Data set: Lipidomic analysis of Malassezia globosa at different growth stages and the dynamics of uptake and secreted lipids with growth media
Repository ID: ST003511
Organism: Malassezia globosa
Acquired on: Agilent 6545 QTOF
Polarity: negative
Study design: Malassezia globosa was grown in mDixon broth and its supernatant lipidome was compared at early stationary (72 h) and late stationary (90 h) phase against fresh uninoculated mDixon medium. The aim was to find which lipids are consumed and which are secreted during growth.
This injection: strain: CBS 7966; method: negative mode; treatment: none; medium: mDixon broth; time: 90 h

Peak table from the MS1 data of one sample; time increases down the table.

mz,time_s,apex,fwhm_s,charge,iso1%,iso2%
230.013,1085,8.9e2,4,-,-,-
309.174,1085,1.1e3,7,-,-,-
219.050,1085,1.1e3,6,-,-,-
116.026,1085,9.0e2,3,-,-,-
105.017,1087,1.0e3,4,-,-,-
686.550,1088,1.5e3,7,1,44,-
104.001,1088,1.0e3,10,-,-,-
513.329,1088,1.6e3,17,-,-,-
201.022,1088,1.4e3,20,-,-,-
783.545,1088,1.3e3,3,1,58,-
163.003,1089,1.6e3,2,-,-,-
684.549,1089,1.5e3,5,-,-,-
247.062,1089,1.1e3,14,-,-,-
461.329,1089,1.0e3,3,-,-,-
557.370,1089,9.6e2,8,-,-,-
532.320,1089,1.3e3,48,-,-,-
490.322,1090,1.2e3,5,-,-,-
413.310,1090,1.1e3,6,-,-,-
783.550,1090,1.1e3,4,-,-,-
381.234,1090,9.4e2,16,-,-,-
172.011,1090,8.3e2,3,-,-,-
216.016,1091,8.9e2,12,-,-,-
503.323,1091,9.1e2,12,-,-,-
545.332,1091,8.3e2,7,-,-,-
474.312,1091,9.4e2,26,-,-,-
154.984,1092,9.7e2,12,-,-,-
490.314,1092,1.0e3,6,-,-,-
558.332,1092,1.8e3,24,-,-,-
262.039,1093,8.8e2,5,-,-,-
443.317,1093,1.1e3,4,-,-,-
460.335,1095,1.1e3,4,-,-,-
461.331,1096,1.2e3,10,-,-,-
217.013,1096,8.4e2,10,-,-,-
146.012,1096,1.6e3,4,-,-,-
560.331,1096,9.6e2,10,-,-,-
176.020,1097,9.1e2,9,-,-,-
193.011,1097,9.5e2,4,-,-,-
190.019,1098,1.4e3,6,-,-,-
246.026,1098,8.6e2,22,-,-,-
162.007,1098,9.2e2,15,-,-,-
201.055,1098,1.2e3,4,-,-,-
201.022,1099,1.2e3,18,-,-,-
174.024,1099,1.1e3,6,-,-,-
182.988,1099,1.0e3,4,-,-,-
172.830,1099,9.7e2,2,-,-,-
501.327,1099,8.5e2,8,-,-,-
116.026,1100,8.3e2,6,-,-,-
335.013,1101,1.4e3,7,-,-,-
156.014,1101,1.5e3,9,-,-,-
248.025,1102,1.3e3,4,-,-,-
490.317,1102,1.2e3,4,-,-,-
161.005,1102,9.1e2,3,-,-,-
159.022,1102,8.7e2,6,-,-,-
116.928,1103,1.9e3,4,-,-,-
255.233,1103,1.1e3,2,-,-,-
248.970,1104,1.5e3,3,-,-,-
529.323,1104,1.1e3,9,-,-,-
501.323,1104,1.1e3,5,-,-,-
246.065,1104,8.4e2,17,-,-,-
239.059,1105,1.4e3,3,-,-,-
163.003,1105,1.2e3,6,-,-,-
104.021,1105,8.4e2,3,-,-,-
217.035,1105,8.5e2,11,-,-,-
312.173,1106,8.6e2,14,-,-,-
461.331,1106,1.0e3,4,-,-,-
472.315,1106,1.2e3,13,-,-,-
240.061,1107,1.1e3,3,-,-,-
193.011,1107,9.3e2,8,-,-,-
1464.336,1108,1.4e3,4,1,94,-
502.325,1108,8.4e2,26,-,-,-
462.314,1108,1.2e3,9,-,-,-
257.937,1108,1.2e3,3,-,-,-
313.079,1108,1.8e3,4,-,-,-
223.029,1108,1.7e3,6,-,-,-
1463.342,1108,9.2e2,5,-,-,-
202.998,1109,1.5e3,1,-,-,-
429.285,1109,9.0e2,19,-,-,-
235.023,1109,1.4e3,4,-,-,-
1466.337,1109,1.0e3,5,1,63,-
428.308,1109,9.1e2,24,-,-,-
501.308,1110,1.1e3,12,-,-,-
174.025,1110,9.3e2,8,-,-,-
713.623,1110,8.8e2,10,-,-,-
475.306,1110,9.0e2,12,-,-,-
557.370,1111,1.3e3,21,-,-,-
186.956,1111,1.2e3,6,-,-,-
416.326,1112,1.4e3,25,-,-,-
247.022,1112,1.1e3,3,-,-,-
102.005,1112,1.0e3,4,-,-,-
189.023,1112,8.8e2,6,-,-,-
413.309,1112,8.9e2,25,-,-,-
461.330,1113,1.2e3,5,-,-,-
116.025,1113,8.7e2,7,-,-,-
216.016,1113,9.5e2,5,-,-,-
518.323,1113,8.4e2,8,-,-,-
123.902,1114,9.1e2,6,-,-,-
490.317,1114,1.2e3,13,-,-,-
161.005,1114,1.1e3,5,-,-,-
593.132,1114,9.4e2,3,-,-,-
176.020,1114,8.4e2,12,-,-,-
